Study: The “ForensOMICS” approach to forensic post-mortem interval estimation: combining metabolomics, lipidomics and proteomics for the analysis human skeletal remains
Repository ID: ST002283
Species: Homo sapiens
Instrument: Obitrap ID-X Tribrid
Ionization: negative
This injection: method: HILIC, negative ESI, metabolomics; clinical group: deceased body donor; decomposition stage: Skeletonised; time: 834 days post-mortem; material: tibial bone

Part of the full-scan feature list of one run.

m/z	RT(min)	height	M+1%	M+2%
870.578	9.42	9.5e4	42	-
1011.685	9.42	6.7e4	78	-
731.593	9.42	4.7e4	-	-
938.566	9.42	4.3e4	-	-
741.622	9.43	9.3e4	-	-
742.624	9.43	7.2e4	-	-
815.629	9.43	5.0e4	-	-
688.598	9.43	3.5e4	-	-
530.886	9.44	4.8e4	-	-
714.415	9.44	3.5e4	65	-
524.037	9.45	4.5e4	-	-
572.429	9.46	4.7e4	-	-
729.642	9.47	2.1e5	24	-
719.613	9.47	1.2e5	-	-
687.663	9.47	4.2e4	-	-
619.564	9.47	4.0e4	-	-
667.605	9.47	5.0e4	-	-
720.609	9.48	1.2e5	43	-
578.866	9.48	5.3e4	-	-
796.627	9.48	4.7e4	49	-
390.872	9.49	3.5e4	-	-
740.638	9.50	1.1e5	55	-
783.517	9.50	3.9e4	60	-
630.557	9.51	1.8e5	45	29
702.599	9.51	1.7e5	43	-
1008.707	9.51	1.0e5	68	48
824.606	9.51	9.1e4	55	-
874.695	9.51	7.3e4	59	-
646.853	9.51	3.9e4	-	-
1086.724	9.52	1.7e5	64	27
778.614	9.52	9.3e4	47	-
657.576	9.52	8.8e4	40	-
730.609	9.52	6.4e4	-	-
683.504	9.52	5.0e4	-	-
1154.711	9.52	4.5e4	82	-
1061.758	9.53	1.7e5	64	26
1016.775	9.53	1.3e5	71	-
693.537	9.53	1.1e5	-	-
770.648	9.53	7.5e4	55	-
910.656	9.53	3.8e4	-	-
752.409	9.53	3.7e4	-	-
809.624	9.53	3.6e4	-	-
794.720	9.53	3.6e4	-	-
752.599	9.54	9.9e4	37	-
832.641	9.54	8.5e4	-	-
693.620	9.54	6.4e4	-	-
760.618	9.54	6.1e4	-	-
627.557	9.54	5.3e4	-	-
628.561	9.54	3.7e4	-	-
637.586	9.55	1.4e5	44	-
830.535	9.55	6.4e4	-	-
695.591	9.56	1.8e5	38	17
798.590	9.56	1.4e5	52	18
698.583	9.56	9.0e4	-	-
918.721	9.56	7.6e4	-	-
746.589	9.56	7.5e4	62	-
699.586	9.56	6.7e4	-	-
911.669	9.56	3.7e4	-	-
708.611	9.57	1.6e5	-	-
808.623	9.57	1.0e5	-	-
792.578	9.57	9.4e4	66	-
847.684	9.57	3.5e4	-	-
828.595	9.58	5.1e4	-	-
723.362	9.58	4.8e4	39	-
885.702	9.59	9.9e4	59	19
794.610	9.60	5.6e4	-	-
762.599	9.60	3.7e4	-	-
668.613	9.61	4.2e4	49	-
694.537	9.61	3.5e4	-	-
680.580	9.62	2.0e5	52	-
672.568	9.62	1.3e5	46	-
767.567	9.62	9.6e4	26	-
782.610	9.62	8.6e4	-	-
720.571	9.62	8.3e4	41	-
731.613	9.62	7.5e4	-	-
670.551	9.62	7.5e4	52	-
694.589	9.62	4.6e4	-	-
904.706	9.62	3.8e4	-	-
761.596	9.63	5.3e4	-	-
973.663	9.64	7.0e4	63	36
1193.605	9.64	4.8e4	97	-
578.528	9.64	3.9e4	-	-
1121.608	9.64	3.5e4	59	-
730.524	9.65	2.0e5	50	-
1063.648	9.65	1.5e5	61	21
1131.635	9.65	8.2e4	76	-
1125.618	9.65	8.2e4	59	-
421.278	9.65	4.2e4	-	-
876.680	9.65	4.0e4	-	-
989.644	9.66	1.7e5	60	31
917.646	9.66	1.3e5	66	44
1057.632	9.66	1.2e5	48	23
799.662	9.66	1.0e5	58	-
872.679	9.66	8.4e4	65	22
985.633	9.66	7.5e4	64	54
1053.619	9.66	6.1e4	-	-
1183.575	9.66	3.8e4	-	-
872.731	9.66	9.4e4	63	26
810.640	9.66	9.2e4	54	-
696.647	9.66	3.5e4	-	-
640.586	9.67	9.4e4	-	-
979.771	9.67	4.1e4	58	-
856.630	9.67	3.7e4	60	-
826.635	9.70	2.0e5	48	16
797.659	9.70	4.1e4	-	-
771.636	9.71	1.1e5	54	-
775.638	9.71	1.0e5	44	-
729.544	9.71	8.1e4	55	-
872.625	9.71	4.2e4	-	-
894.621	9.71	4.1e4	-	-
909.677	9.72	6.6e4	-	-
682.510	9.72	6.0e4	-	-
631.601	9.72	3.6e4	-	-
761.575	9.73	5.9e4	59	-
605.585	9.73	5.5e4	44	-
932.736	9.73	3.5e4	94	-
576.512	9.74	3.9e4	-	-
702.807	9.75	3.5e4	-	-
841.563	9.76	6.4e4	-	-
579.569	9.76	5.0e4	55	-
681.505	9.77	9.5e4	-	-
739.575	9.77	7.0e4	73	-
354.278	9.77	5.9e4	-	-
796.594	9.78	1.8e5	-	-
744.625	9.78	1.6e5	-	-
910.680	9.78	4.2e4	-	-
894.650	9.79	3.5e4	-	-
952.754	9.80	1.3e5	60	28
846.655	9.81	2.0e5	57	43
924.671	9.82	1.2e5	52	-
724.643	9.82	8.3e4	42	-
644.573	9.82	4.4e4	50	-
714.615	9.82	4.4e4	-	-
654.602	9.83	9.9e4	39	-
760.524	9.83	6.0e4	-	-
930.612	9.83	5.6e4	-	-
763.679	9.83	4.6e4	-	-
827.583	9.83	4.5e4	-	-
992.649	9.83	3.8e4	53	-
728.536	9.84	1.2e5	49	-
688.599	9.84	1.2e5	42	85
647.612	9.84	8.0e4	-	-
715.617	9.84	5.9e4	-	-
687.488	9.84	4.5e4	-	-
706.597	9.84	4.4e4	-	-
744.581	9.84	3.7e4	-	-
688.480	9.84	3.6e4	-	-
786.625	9.85	1.5e5	47	17
861.702	9.85	1.4e5	53	-
726.538	9.85	1.1e5	47	-
804.599	9.85	7.2e4	-	-
818.562	9.85	5.0e4	49	-
736.642	9.85	4.7e4	47	-
742.653	9.85	1.7e5	51	17
828.590	9.85	1.4e5	64	-
676.622	9.85	1.4e5	44	-
758.594	9.85	1.3e5	46	-
646.610	9.86	1.5e5	-	-
750.575	9.86	1.1e5	52	-
822.573	9.86	1.0e5	59	-
691.604	9.86	4.9e4	-	-
800.642	9.86	4.6e4	-	-
812.604	9.86	3.7e4	-	-
717.566	9.86	3.7e4	-	-
840.563	9.87	9.6e4	-	-
740.637	9.87	3.8e4	-	-
940.792	9.87	3.6e4	-	-
692.842	9.88	3.8e4	-	-
650.607	9.89	2.0e5	54	-
864.612	9.89	1.8e5	34	-
767.647	9.89	1.0e5	67	-
858.594	9.89	8.5e4	45	-
664.586	9.89	7.4e4	30	-
786.595	9.89	6.6e4	-	-
724.560	9.89	6.6e4	-	-
679.579	9.89	5.9e4	-	-
822.647	9.89	4.9e4	-	-
594.835	9.89	3.7e4	-	-
762.558	9.89	3.5e4	-	-
620.594	9.90	1.2e5	47	-
932.604	9.90	5.3e4	54	-
778.586	9.90	5.0e4	-	-
1046.701	9.90	3.8e4	-	-
926.581	9.90	3.7e4	-	-
792.545	9.90	3.6e4	79	-
705.612	9.91	1.7e5	52	-
802.579	9.91	1.1e5	48	-
1089.759	9.91	6.7e4	44	-
832.667	9.91	5.6e4	-	-
786.839	9.91	4.0e4	-	-
854.584	9.91	3.5e4	-	-
696.612	9.92	1.1e5	-	-
700.522	9.92	8.5e4	42	83
576.512	9.92	4.2e4	-	-
661.766	9.92	3.8e4	-	-
732.579	9.93	9.0e4	-	-
733.581	9.93	8.8e4	-	-
755.460	9.94	1.6e5	-	-
873.703	9.94	1.3e5	52	-
914.779	9.94	4.9e4	-	-
430.926	9.94	4.4e4	-	-
708.606	9.95	6.3e4	-	-
798.679	9.95	3.7e4	-	-
643.549	9.96	8.9e4	44	-
1003.655	9.96	3.5e4	-	-
898.609	9.98	8.0e4	60	60
811.675	9.98	2.1e5	52	26
976.625	9.98	1.3e5	67	-
769.653	9.98	1.2e5	55	20
970.607	9.98	1.1e5	50	-
1038.595	9.98	7.7e4	42	-
866.672	9.98	4.9e4	-	-
830.622	9.99	2.1e5	42	39
902.621	9.99	1.6e5	50	-
719.566	9.99	7.2e4	-	-
1044.611	9.99	5.8e4	51	-
785.642	9.99	4.7e4	-	-
809.590	9.99	4.1e4	-	-
931.614	10.02	4.3e4	-	-
723.623	10.03	9.4e4	45	-
993.792	10.03	4.6e4	-	-
693.537	10.04	7.7e4	-	-
820.608	10.04	5.2e4	59	-
822.752	10.04	3.8e4	-	-
758.640	10.05	6.4e4	-	-
1019.809	10.05	4.0e4	68	-
768.669	10.06	1.0e5	39	-
656.883	10.06	4.0e4	-	-
746.641	10.08	7.7e4	-	-
738.659	10.09	1.9e5	60	17
782.593	10.09	7.6e4	73	-
868.739	10.09	4.0e4	58	-
736.604	10.10	9.7e4	41	-
555.476	10.10	7.8e4	40	-
763.609	10.10	5.6e4	-	-
464.876	10.11	3.7e4	-	-
774.804	10.11	3.5e4	-	-
770.602	10.12	5.7e4	47	39
726.621	10.12	4.6e4	-	-
824.619	10.12	4.3e4	-	-
847.669	10.12	3.6e4	69	-
751.654	10.13	1.2e5	44	-
866.653	10.13	1.2e5	-	-
799.590	10.13	8.1e4	40	-
848.617	10.13	8.1e4	80	-
842.601	10.13	6.5e4	39	-
748.563	10.13	6.3e4	48	-
746.564	10.13	4.1e4	61	-
902.574	10.13	3.9e4	-	-
356.922	10.13	3.7e4	-	-
666.636	10.14	7.9e4	51	-
810.640	10.15	1.2e5	46	-
857.629	10.15	4.5e4	58	-
721.409	10.15	3.6e4	-	-
840.638	10.16	1.7e5	55	21
850.666	10.17	1.5e5	46	36
778.616	10.17	7.8e4	55	-
759.643	10.17	5.8e4	-	-
856.627	10.17	5.2e4	-	-
719.628	10.18	8.8e4	65	-
727.619	10.18	8.1e4	-	-
664.622	10.18	5.6e4	48	-
747.597	10.18	4.8e4	-	-
560.884	10.18	4.3e4	-	-
824.542	10.18	4.1e4	-	-
754.654	10.18	3.8e4	-	-
738.575	10.18	3.6e4	-	-
887.718	10.19	8.9e4	-	-
774.624	10.19	6.4e4	45	-
810.574	10.19	4.1e4	-	-
846.682	10.19	4.0e4	-	-
634.609	10.19	3.9e4	-	-
714.538	10.20	6.0e4	47	103
746.594	10.20	5.4e4	-	-
1031.784	10.20	3.5e4	55	-
760.651	10.21	4.0e4	-	-
845.634	10.23	6.5e4	43	-
816.669	10.23	4.7e4	62	-
854.666	10.25	1.9e5	51	15
803.670	10.25	9.2e4	52	-
882.755	10.25	8.3e4	72	22
922.654	10.25	3.8e4	62	-
921.596	10.26	5.6e4	-	-
900.656	10.26	4.4e4	-	-
991.637	10.27	4.0e4	-	-
424.909	10.29	5.5e4	-	-
910.680	10.30	6.0e4	-	-
659.632	10.31	4.9e4	-	-
840.637	10.32	1.5e5	57	20
782.685	10.32	1.1e5	59	-
772.657	10.32	9.5e4	-	-
767.607	10.32	6.2e4	72	-
370.242	10.32	5.5e4	-	-
909.677	10.33	8.2e4	-	-
789.606	10.33	5.8e4	52	-
944.621	10.35	4.2e4	-	-
911.677	10.36	6.5e4	-	-
633.616	10.36	6.3e4	36	-
818.728	10.36	6.1e4	-	-
979.758	10.36	4.1e4	-	-
764.674	10.36	3.9e4	-	-
863.731	10.36	3.9e4	-	-
837.715	10.37	1.2e5	61	23
752.674	10.37	5.3e4	-	-
672.604	10.37	1.5e5	35	-
859.695	10.37	4.7e4	-	-
409.289	10.37	3.5e4	-	-
737.639	10.39	8.4e4	59	-
713.647	10.39	6.6e4	-	-
702.614	10.39	9.5e4	46	44
743.650	10.39	6.6e4	46	-
870.638	10.40	1.1e5	58	-
652.622	10.40	3.6e4	-	-
773.660	10.41	1.6e5	49	14
710.662	10.41	1.6e5	47	-
731.595	10.41	8.3e4	61	-
892.642	10.41	6.9e4	59	-
794.646	10.41	5.8e4	-	-
714.618	10.41	3.8e4	-	-
834.654	10.42	8.2e4	-	-
817.725	10.42	8.2e4	-	-
757.461	10.42	5.9e4	-	-
795.681	10.42	5.0e4	48	-
814.627	10.42	4.9e4	-	-
886.626	10.42	4.7e4	68	-
682.588	10.42	3.5e4	61	-
724.643	10.43	6.3e4	65	-
1192.840	10.43	4.3e4	76	-
692.617	10.44	8.7e4	46	-
788.640	10.45	2.1e5	44	-
760.610	10.45	1.8e5	41	-
830.607	10.45	1.8e5	50	15
824.590	10.45	1.7e5	-	-
730.552	10.45	1.5e5	46	-
728.553	10.45	1.3e5	65	-
689.482	10.45	1.0e5	-	-
699.842	10.45	1.0e5	-	-
707.610	10.45	1.0e5	70	35
738.658	10.45	6.4e4	37	-
812.617	10.45	6.0e4	50	-
1045.701	10.45	5.9e4	-	-
700.854	10.45	5.0e4	-	-
604.544	10.45	4.0e4	-	-
860.698	10.46	8.8e4	54	-
820.579	10.46	7.7e4	57	-
942.808	10.46	6.0e4	66	-
802.657	10.46	5.4e4	42	-
694.857	10.46	5.0e4	-	-
815.783	10.46	3.9e4	69	-
868.590	10.46	3.6e4	-	-
752.591	10.47	1.4e5	47	37
756.462	10.47	9.5e4	-	-
859.720	10.48	1.3e5	-	-
649.628	10.48	9.5e4	34	-
913.603	10.49	9.8e4	-	-
843.741	10.49	7.2e4	56	-
778.593	10.49	3.7e4	-	-
874.709	10.50	4.0e4	65	-
754.689	10.51	1.5e5	55	-
868.682	10.51	1.4e5	56	15
797.505	10.51	7.1e4	78	43
796.701	10.56	3.6e4	-	-
767.575	10.57	4.6e4	-	-
896.771	10.58	8.1e4	56	-
700.619	10.61	1.7e5	-	-
766.690	10.61	1.0e5	56	-
894.686	10.63	5.0e4	56	-
735.659	10.63	3.8e4	-	-
713.638	10.64	1.8e5	49	18
764.636	10.64	1.1e5	48	-
810.625	10.64	1.0e5	66	26
868.670	10.65	1.2e5	78	24
808.662	10.65	7.4e4	45	-
854.651	10.65	3.7e4	85	-
757.665	10.66	1.0e5	53	-
885.660	10.66	3.9e4	-	-
838.671	10.67	4.8e4	52	-
877.551	10.69	1.2e5	-	-
738.659	10.69	1.2e5	55	-
728.630	10.69	8.7e4	50	-
823.539	10.69	7.6e4	-	-
759.612	10.69	6.2e4	-	-
724.677	10.69	3.6e4	-	-
673.391	10.69	3.6e4	-	-
800.674	10.70	9.1e4	59	-
962.630	10.70	4.0e4	-	-
790.647	10.70	4.4e4	60	39
701.621	10.71	8.8e4	-	-
776.635	10.71	5.9e4	53	-
725.639	10.72	1.1e5	52	-
878.553	10.72	9.9e4	-	-
492.896	10.72	4.8e4	-	-
972.659	10.73	7.1e4	-	-
766.576	10.74	1.3e5	-	-
793.607	10.74	3.5e4	-	-
717.565	10.74	3.5e4	73	-
777.589	10.75	4.1e4	-	-
756.545	10.78	1.4e5	-	-
912.683	10.78	1.0e5	55	-
974.660	10.78	4.2e4	-	-
